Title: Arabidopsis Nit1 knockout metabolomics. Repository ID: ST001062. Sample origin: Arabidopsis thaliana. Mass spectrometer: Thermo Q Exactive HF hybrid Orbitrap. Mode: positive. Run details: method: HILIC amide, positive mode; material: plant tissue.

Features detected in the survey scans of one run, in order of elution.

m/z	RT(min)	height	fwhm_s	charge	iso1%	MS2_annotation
229.1550	7.13	1.1e7	6	1	10
363.0957	7.20	1.7e7	2	1	16
321.0950	7.25	3.8e7	7	1	13
138.0550	7.27	1.3e7	2	1	8	C7H8NO2+
174.0352	7.29	9.7e6	3	1	6
136.0792	7.30	6.4e8	3	1	0	C5H14NOS+
119.0527	7.30	7.1e7	3	1	5	C5H11OS+
137.0824	7.30	3.5e7	3	1	2
72.0809	7.30	3.2e7	3	1	4
101.0421	7.30	1.7e7	2	1	5
150.0585	7.30	1.2e7	3	1	6	Methionine, C5H11NO2S [M+H]+
70.0653	7.30	8.2e6	3	1	4
101.0421	7.30	1.5e7	3	1	6
255.0979	7.31	1.0e7	2	1	11	Nicotinamide riboside, C11H15N2O5 [M]+
304.0798	7.33	7.4e6	3	1	10
425.0850	7.35	5.4e7	2	1	18
86.0602	7.35	1.5e7	2	1	5	C4H8NO+
404.1557	7.35	1.5e7	2	1	18
103.0867	7.35	1.4e7	2	1	4
409.1111	7.35	8.9e6	2	1	19	C17H22NaO10+
159.0766	7.38	1.4e7	3	-	-
122.0636	7.40	6.7e7	3	1	0	C4H12NOS+
105.0370	7.40	3.7e7	3	1	4
219.0268	7.43	1.7e8	9	1	7
203.0528	7.43	1.6e8	6	1	7
321.0950	7.43	1.2e7	3	1	12
312.1306	7.43	1.8e7	3	1	14	C12H18N5O5+
162.0762	7.45	1.8e7	3	1	6	Glutamic acid gamma methyl ester, C6H11NO4 [M+H]+
89.0711	7.46	1.1e7	2	1	3
335.0743	7.49	3.3e7	3	1	13
307.0793	7.49	2.8e7	3	1	11
291.1054	7.49	1.9e7	3	1	10
319.1003	7.49	1.6e7	3	1	12
147.0958	7.51	1.3e7	3	1	6
146.0925	7.51	2.2e8	3	1	0	4-guanidinobutanoic acid, C5H11N3O2 [M+H]+
372.1150	7.53	2.0e7	2	1	14	C13H26NO7S2+
210.0620	7.53	2.0e7	2	1	6
241.1549	7.53	1.9e7	10	1	12	C12H21N2O3+
302.1351	7.54	4.9e7	2	1	13	C12H20N3O6+
132.1133	7.54	5.0e7	2	1	6
115.0868	7.54	2.0e7	2	1	6	C5H11N2O+
291.1054	7.56	1.5e7	2	1	13
233.0635	7.56	8.5e6	2	1	8
118.0864	7.58	3.1e7	6	1	6
162.0503	7.58	8.5e6	3	1	6
104.0707	7.59	2.2e7	3	-	-	C4H10NO2+
90.9768	7.59	1.7e7	3	-	-
226.9518	7.59	1.5e7	3	1	3
160.0347	7.59	1.2e7	4	1	6
256.0229	7.61	9.3e6	4	1	7
155.1742	7.62	1.5e8	5	1	6
460.0382	7.62	1.6e7	5	1	16
177.1562	7.63	8.4e6	2	-	-
203.0529	7.63	1.0e8	5	1	7
482.0202	7.63	5.3e7	4	1	16
187.1135	7.63	2.3e7	3	1	7
196.0463	7.63	2.3e7	5	1	6	C6H14NO2S2+
455.0828	7.63	1.0e7	4	1	15	Glucoraphanin, C12H23NO10S3 [M+NH4]+
380.0813	7.63	8.2e6	5	1	14	C12H23NNaO7S2+
229.0856	7.63	7.2e6	5	1	6
212.0590	7.64	7.8e7	5	1	6
358.0994	7.64	2.0e7	4	1	14
438.0562	7.64	1.1e7	4	1	16	Glucoraphanin, C12H23NO10S3 [M+H]+
319.1004	7.64	7.5e6	4	1	11
291.1054	7.64	7.1e6	3	1	13
116.0707	7.64	2.5e8	6	1	0
321.1160	7.64	1.2e8	4	1	13
165.1315	7.64	9.8e7	6	1	7
234.0410	7.64	8.3e7	2	1	6
104.0707	7.64	5.5e7	4	1	4	C4H10NO2+
117.0741	7.64	1.4e7	6	1	3
87.0442	7.64	8.8e6	4	1	5
70.0653	7.64	8.7e6	3	1	4
86.0602	7.64	8.3e6	4	1	7	C4H8NO+
215.1393	7.64	7.2e6	6	1	11
153.1585	7.68	4.4e8	3	1	7
175.1406	7.68	2.4e7	2	1	5
152.1524	7.68	1.4e7	2	-	-
233.0635	7.69	9.9e7	2	1	7
277.0898	7.69	1.1e8	2	1	10
293.0637	7.70	2.8e7	2	1	10
88.0758	7.70	1.5e7	5	1	6
407.0987	7.70	1.5e7	2	1	15
469.1823	7.70	1.0e7	2	1	22
146.0636	7.71	3.1e7	28	-	-	C6H12NOS+
256.0819	7.71	2.8e7	2	1	10
203.1029	7.71	1.4e7	2	1	8	C8H15N2O4+
385.1170	7.71	8.0e6	2	1	14	C14H25O10S+
294.1551	7.71	7.5e6	3	1	13	C12H24NO7+
134.0813	7.72	2.6e7	2	1	6	C5H12NO3+
135.0476	7.73	1.2e7	2	1	4
229.0323	7.78	1.1e7	3	1	7
245.0062	7.78	7.5e6	3	1	7
127.0504	7.79	3.0e7	3	1	5
122.0814	7.80	1.4e7	3	1	4
132.0657	7.80	7.2e6	2	-	-	C5H10NO3+
270.0976	7.84	1.1e8	3	1	13	C12H16NO6+
124.0395	7.85	2.4e7	4	1	7
256.0819	7.86	9.7e7	3	1	13
292.1329	7.87	7.5e6	2	1	12	C11H22N3O4S+
100.0758	7.88	7.4e6	18	-	-
244.1659	7.89	7.1e7	2	1	12	C11H22N3O3+
431.1852	7.89	1.9e7	5	1	22
239.1063	7.89	8.6e6	2	1	10	C8H19N2O4S+
314.1827	7.91	1.5e7	3	1	13	C13H24N5O4+
242.1866	7.91	1.3e7	3	1	13	C12H24N3O2+
233.0635	7.91	1.1e7	4	1	8
161.0922	7.94	7.4e7	4	1	6
135.0957	7.96	2.9e8	3	1	4
90.0551	7.96	8.3e7	2	1	8
189.1236	7.96	1.1e7	3	1	9
252.1445	7.96	5.3e7	2	1	10	C10H22NO6+
144.0657	7.96	8.6e6	4	1	7	C6H10NO3+
90.0551	7.97	2.0e8	3	1	3
132.0657	7.98	6.8e7	3	1	6
93.0739	7.98	3.9e7	3	1	3
217.1298	7.99	6.4e7	3	1	9
343.0431	8.00	2.5e7	3	1	13
327.0690	8.00	1.8e7	3	1	15	C12H16NaO9+
394.1349	8.00	1.7e7	3	1	16	C15H24NO11+
194.1026	8.00	1.1e7	6	1	7
322.1136	8.00	9.7e6	3	1	12	C12H20NO9+
280.1395	8.00	8.3e6	7	1	10	C11H22NO7+
293.1347	8.00	8.2e6	11	1	15	C11H21N2O7+
266.1601	8.01	1.0e7	3	1	11	C11H24NO6+
162.0762	8.02	8.3e6	6	1	7	C6H12NO4+
176.0920	8.02	7.2e6	5	1	8	C7H14NO4+
187.1556	8.05	7.8e6	3	1	7	C8H19N4O+
161.0922	8.05	3.7e7	4	1	6
148.0969	8.05	2.1e7	3	1	6
307.1004	8.05	1.3e7	4	1	11
191.1028	8.08	2.7e7	3	1	8
129.0660	8.11	9.2e7	4	1	5	C5H9N2O2+
74.0602	8.13	2.1e7	1	1	3
175.1079	8.14	3.4e8	3	1	8
102.0551	8.14	4.5e7	4	1	5
146.0636	8.14	2.5e7	21	-	-	C6H12NOS+
206.1026	8.14	5.8e7	4	1	8	C8H16NO5+
74.0602	8.14	2.0e7	4	1	3
120.0657	8.15	2.9e8	4	1	5	C4H10NO3+
210.0764	8.15	3.6e7	3	1	11
121.0690	8.15	1.3e7	4	1	2
205.1187	8.17	1.9e7	3	1	8	C8H17N2O4+
203.1142	8.17	1.4e7	3	1	7	C7H15N4O3+
221.0958	8.17	8.3e6	3	-	-
233.1135	8.18	2.5e7	3	1	10
88.0758	8.20	8.1e6	5	1	5
100.0758	8.21	7.4e6	8	-	-
134.0813	8.22	9.0e7	3	1	5
88.0758	8.23	7.3e6	12	1	6
314.1099	8.23	9.8e6	5	1	12
256.0819	8.26	4.0e8	4	1	12
124.0395	8.26	9.3e7	4	1	7
76.0394	8.27	1.0e8	1	1	2
175.1080	8.28	4.2e8	3	1	8
76.0394	8.28	1.2e8	3	1	2
142.0977	8.28	4.8e7	3	1	6	Histidinol, C6H11N3O [M+H]+
224.1132	8.28	2.3e7	6	1	9	C8H18NO6+
158.0814	8.28	1.1e7	2	1	7
157.0974	8.29	1.8e7	2	1	8	C7H13N2O2+
115.0868	8.29	1.4e7	2	1	6	C5H11N2O+
305.1348	8.31	6.1e7	3	1	12	C12H21N2O7+
97.0286	8.31	1.3e7	2	1	5	C5H5O2+
247.1293	8.31	1.3e7	3	1	10
418.1561	8.32	5.2e7	3	1	16	C14H28NO13+
360.1505	8.33	1.7e8	4	1	14
325.1134	8.33	1.9e7	4	1	14
127.0391	8.33	1.5e7	4	1	6
145.0497	8.33	1.4e7	3	1	7
85.0286	8.33	1.2e7	3	1	5
343.1240	8.33	7.1e6	4	1	15
365.1060	8.34	2.3e7	7	1	14
97.0286	8.34	1.2e7	4	1	5	C5H5O2+
381.0799	8.34	1.0e7	6	1	13
180.0870	8.34	1.0e7	5	1	5
147.0766	8.34	9.9e6	4	-	-
298.1323	8.34	9.5e6	7	1	12	C11H24NO6S+
162.0763	8.35	4.5e7	3	1	7
568.1881	8.35	1.2e7	3	1	26	C22H34NO16+
226.0713	8.36	1.7e7	4	1	10	C10H12NO5+
194.0848	8.37	9.8e7	3	1	7
408.1142	8.37	7.9e6	2	1	15	C15H22NO12+
256.1295	8.39	6.6e7	3	1	12	C11H18N3O4+
191.1028	8.41	3.2e8	3	1	8	C7H15N2O4+
174.0763	8.41	1.1e7	3	1	7	C7H12NO4+
244.1295	8.41	7.1e6	3	1	11	C10H18N3O4+
100.0758	8.42	7.6e6	13	-	-
166.0534	8.43	9.8e6	4	1	5	Methionine sulfoxide, C5H11NO3S [M+H]+
145.1449	8.43	3.3e8	1	1	9	C6H17N4+
147.0763	8.43	4.0e7	1	-	-
205.1185	8.44	1.3e7	3	1	9	C8H17N2O4+
145.1449	8.45	4.7e8	2	1	6	C6H17N4+
146.0637	8.45	1.9e7	10	1	14	C6H12NOS+
128.1183	8.45	7.8e6	2	1	8	C6H14N3+
515.2135	8.47	3.3e7	3	1	21	C16H41N2O12P2+
156.1496	8.47	1.1e7	2	1	7	C8H18N3+
104.1072	8.48	1.3e7	3	1	4
258.1104	8.48	1.8e9	5	1	9
64.5272	8.48	1.2e7	5	-	-
247.0580	8.48	7.3e6	4	-	-
147.0765	8.49	1.8e9	7	1	6
130.0500	8.49	8.0e8	7	1	4
84.0445	8.49	8.4e7	7	1	5
101.0711	8.49	1.9e7	6	1	3
64.5261	8.49	1.8e7	5	-	-
152.1079	8.49	1.8e7	7	1	6
104.1071	8.49	1.3e7	2	1	4
148.0738	8.49	1.2e7	6	1	5
131.0533	8.51	4.6e7	4	-	-
344.0916	8.53	8.0e6	5	1	15	C13H18N3O6S+
106.0500	8.54	9.4e7	1	-	-	C3H7NO3 [M+H]+
177.0620	8.55	1.2e8	3	1	5	C4H8N4O4 [M+H]+
131.0533	8.55	2.5e7	3	-	-
134.0561	8.55	1.7e7	3	1	2
88.0394	8.55	1.6e7	3	-	-
61.0399	8.55	1.3e7	3	-	-
106.0500	8.57	2.9e8	4	1	4	C3H7NO3 [M+H]+
60.0447	8.57	2.1e7	2	1	3
88.0395	8.57	1.6e7	1	1	2
279.1191	8.58	2.4e7	3	1	10	C10H19N2O7+
219.0978	8.58	9.8e6	2	1	10
199.0440	8.58	7.2e6	5	-	-
305.1348	8.59	1.1e7	5	1	12	C12H21N2O7+
231.1455	8.59	7.7e6	3	-	-
265.1146	8.62	1.1e7	3	1	6
134.0580	8.62	1.0e7	2	-	-
133.0608	8.63	1.6e9	3	1	5
87.0554	8.63	8.6e7	3	1	4
116.0344	8.63	6.6e7	3	1	5	C4H6NO3+
155.0428	8.63	1.0e7	4	1	7
74.0237	8.63	1.0e7	3	-	-
84.0445	8.66	6.8e7	1	-	-
162.0762	8.66	1.0e7	9	1	6	C6H12NO4+
151.0794	8.67	3.7e7	3	1	5
148.0605	8.68	1.5e9	3	1	6	glutamic acid, C5H9NO4 [M+H]+
84.0445	8.68	8.8e7	2	1	5
102.0551	8.68	5.1e7	3	1	4
131.0535	8.68	1.5e7	3	-	-
124.0395	8.68	7.7e6	2	1	5
286.0925	8.69	8.0e7	3	1	12	C12H16NO7+
214.1665	8.71	1.2e7	3	1	10
176.1032	8.71	5.8e8	3	1	7
159.0766	8.71	2.0e8	3	1	7	C6H11N2O3+
202.1917	8.71	5.0e7	2	1	10
229.1299	8.71	1.8e7	5	1	8	C9H17N4O3+
113.0711	8.71	1.4e7	3	1	6	C5H9N2O+
198.0851	8.71	1.1e7	3	1	5
214.0592	8.71	8.4e6	3	1	10
351.1992	8.72	2.4e7	3	1	12	C12H27N6O6+
146.0636	8.72	1.6e7	6	-	-	C6H12NOS+
100.0758	8.74	9.4e6	6	-	-
188.1760	8.75	1.9e8	3	1	10	N1-Acetylspermidine, C9H21N3O [M+H]+
216.0635	8.76	1.9e7	3	1	6
217.1550	8.77	1.0e7	2	1	10	C10H21N2O3+
170.0926	8.78	2.6e7	3	1	8
131.1292	8.79	1.3e8	1	1	5
203.1506	8.79	6.2e7	2	1	8	C8H19N4O2+
324.2470	8.81	1.9e7	7	-	-
485.1198	8.81	1.7e7	3	1	22
60.0559	8.81	7.8e6	1	-	-
130.7169	8.81	7.1e6	2	-	-
131.1291	8.82	3.8e9	6	1	0	C5H15N4+
114.1027	8.82	2.6e8	5	1	5
132.1323	8.82	2.1e8	6	1	2
132.1263	8.82	5.6e7	6	1	6
72.0809	8.82	2.3e7	6	-	-
203.1505	8.92	7.1e7	3	1	8	C8H19N4O2+
308.0914	8.96	1.3e8	3	1	11
188.1759	8.96	9.6e7	7	1	9	N8-Acetylspermidine, C9H21N3O [M+H]+
146.0636	8.96	1.5e7	36	-	-	C6H12NOS+
147.0765	8.96	9.6e6	3	1	7
100.0758	8.97	7.2e6	4	-	-
193.1318	9.00	1.2e7	4	2	17
130.0501	9.01	7.6e6	5	1	5
244.0931	9.02	1.2e8	3	1	10
188.1510	9.02	8.2e6	2	1	8
309.1295	9.03	1.3e8	7	1	12	C11H21N2O8+
100.0758	9.03	7.2e6	8	-	-
233.1611	9.06	1.1e7	3	1	13	C9H21N4O3+
137.0637	9.07	4.0e7	2	1	4
184.0735	9.07	1.4e9	4	1	5	C5H15NO4P+
367.1397	9.07	1.5e8	3	1	10	C10H29N2O8P2+
134.0448	9.08	2.1e8	4	1	4	C4H7NO4 [M+H]+
357.2500	9.08	2.7e7	4	1	18
88.0394	9.08	1.8e7	3	1	4
116.0344	9.08	1.4e7	2	1	6	C4H6NO3+
314.1954	9.09	1.0e8	2	1	11
260.1972	9.09	1.1e7	2	-	-	C12H26N3O3+
131.1292	9.09	8.8e8	3	1	0	C5H15N4+
114.1027	9.09	5.6e7	2	1	6
132.1325	9.09	4.8e7	3	1	3
179.1286	9.09	3.6e7	4	2	17
132.1264	9.09	1.2e7	3	1	6
309.1295	9.11	3.1e8	4	1	12	C11H21N2O8+
291.1190	9.11	1.3e7	3	1	13
238.0382	9.12	7.8e6	4	1	8
98.9843	9.13	1.1e7	2	-	-
175.1443	9.14	1.2e8	2	1	9	C8H19N2O2+
189.1352	9.15	1.2e8	2	1	7	Targinine, C7H16N4O2 [M+H]+
189.1598	9.17	6.2e8	3	1	10	C9H21N2O2+
174.0764	9.18	6.7e7	3	1	7	C7H12NO4+
295.1140	9.18	5.8e7	10	1	11	C10H19N2O8+
277.1034	9.18	7.7e6	8	1	10	C10H17N2O7+
220.0819	9.18	7.1e6	8	1	11	C8H14NO6+
246.1816	9.20	5.5e7	3	1	11	C11H24N3O3+
123.5944	9.20	1.1e7	2	-	-
268.1031	9.22	3.7e7	7	1	9	C9H18NO8+
261.1449	9.22	1.4e7	2	1	11	C11H21N2O5+
250.0924	9.22	1.1e7	8	1	10	C9H16NO7+
161.1286	9.25	2.4e7	2	1	7	N-Methyllysine, C7H16N2O2 [M+H]+
72.0809	9.25	1.5e7	3	1	4
89.1074	9.25	1.3e7	3	1	5
310.1136	9.26	8.3e7	5	1	13
292.1031	9.26	9.7e6	5	-	-	C11H18NO8+
130.0501	9.27	7.2e6	2	1	6
100.0758	9.29	7.6e6	3	-	-
156.0770	9.30	1.5e8	3	-	-	C6H9N3O2 [M+H]+
164.0741	9.31	6.0e8	2	1	7
102.0551	9.31	1.9e8	2	1	5	C4H8NO2+
156.0770	9.34	1.8e8	3	1	7	C6H9N3O2 [M+H]+
110.0714	9.35	1.3e7	4	1	7	C5H8N3+
360.1505	9.37	1.8e7	2	1	13
100.0758	9.37	7.3e6	7	-	-
234.1815	9.38	1.6e7	2	1	10	C10H24N3O3+
131.1293	9.38	1.6e7	3	-	-	C5H15N4+
338.1860	9.39	2.5e7	4	1	10
116.0708	9.39	1.1e7	4	-	-
175.1191	9.40	2.7e9	4	1	7
523.3429	9.40	1.3e7	3	1	25
176.1162	9.41	3.7e7	4	1	4
158.0925	9.41	9.3e6	4	1	8
349.2311	9.41	1.8e8	4	1	12	C12H29N8O4+
130.0977	9.41	1.3e7	4	-	-	C5H12N3O+
131.1293	9.47	1.8e7	4	-	-	C5H15N4+
358.1854	9.49	1.2e7	10	-	-
147.1129	9.50	1.8e8	2	1	7
130.0864	9.50	4.8e7	3	1	6	C6H12NO2+
100.0758	9.53	7.8e6	3	-	-
133.0972	9.55	2.9e8	3	1	0
116.0707	9.55	1.9e8	3	1	0	C5H10NO2+
115.0868	9.55	5.1e7	3	1	4	C5H11N2O+
134.1006	9.55	1.7e7	3	1	2
102.0551	9.55	1.2e7	7	-	-
70.0653	9.55	1.0e7	2	1	4
117.0740	9.55	1.0e7	3	1	2
293.1822	9.60	1.2e8	5	1	11	C11H25N4O5+
326.1272	9.63	9.9e6	8	1	14	C12H24NO7S+
304.1871	9.64	7.6e6	3	1	15
399.1451	9.67	5.2e7	3	1	16	S-adenosyl-L-methionine, C15H22N6O5S [M+H]+
164.0741	9.67	1.2e7	4	-	-
225.0161	9.72	1.2e7	4	1	6	C6H10O7P+
278.0639	9.72	9.7e6	3	1	7
261.0374	9.72	8.6e6	4	1	7
127.0391	9.72	8.4e6	4	1	7	C6H7O3+
243.0267	9.72	8.3e6	4	1	7	C6H12O8P+
337.1721	9.74	2.8e7	9	1	13	C12H25N4O7+
263.0877	9.75	6.5e7	5	1	10	C9H15N2O7+
130.0500	9.75	7.4e6	6	-	-
335.0741	9.76	5.7e7	2	1	10	C9H20O11P+
271.0693	9.79	2.6e7	6	1	7	C7H16N2O7P+
304.1508	9.81	9.7e6	4	1	11
204.0869	9.84	7.8e7	3	1	9	C8H14NO5+
186.0763	9.84	2.7e7	3	1	9
138.0551	9.84	1.2e7	3	1	7	C7H8NO2+
291.1304	9.85	1.5e7	2	1	12	Argininosuccinic acid, C10H18N4O6 [M+H]+
485.1620	9.92	1.2e7	2	1	18	C17H29N2O14+
389.0961	9.92	7.6e6	3	1	12	C11H22N2O11P+
263.0877	9.93	8.1e7	11	1	10	C9H15N2O7+
130.0500	9.93	8.7e6	6	1	6
130.0500	9.96	8.0e6	4	-	-
405.0100	9.99	7.8e6	4	1	11
304.1506	10.00	2.9e8	2	1	13
146.1653	10.01	1.9e7	1	-	-	spermidine, C7H19N3 [M+H]+
111.0096	10.01	8.7e6	4	1	6
151.0354	10.02	1.1e8	3	1	2
110.0088	10.02	6.2e7	2	1	13
128.0194	10.02	4.1e7	3	1	3
265.0160	10.02	1.7e7	2	1	27
152.0360	10.02	1.2e7	3	1	9
241.9999	10.02	9.4e6	2	1	26
169.0460	10.02	8.4e6	3	-	-
160.1810	10.04	1.0e7	8	1	9	C8H22N3+
146.1653	10.06	1.9e8	3	-	-	spermidine, C7H19N3 [M+H]+
146.1653	10.10	2.5e8	2	-	-	spermidine, C7H19N3 [M+H]+
129.1387	10.10	1.8e7	6	1	7	C7H17N2+
175.1192	10.10	1.7e7	4	1	6
307.0836	10.10	1.6e7	2	2	24
613.1599	10.10	1.5e7	2	1	26
304.1507	10.10	1.0e7	2	1	10
184.0736	10.10	7.6e6	9	1	5	C5H15NO4P+
151.0354	10.18	9.0e6	5	-	-
146.0637	10.21	1.3e7	7	-	-	C6H12NOS+
146.1653	10.28	1.3e8	7	-	-
84.9598	10.33	9.8e6	3	-	-
146.1653	10.35	2.4e8	4	1	8
125.9864	10.35	2.4e7	4	1	3
167.0130	10.35	1.5e7	6	1	6
146.0638	10.38	1.2e7	3	-	-	C6H12NOS+
146.1653	10.46	1.7e8	8	-	-	C7H20N3+
147.1685	10.51	1.1e7	13	-	-
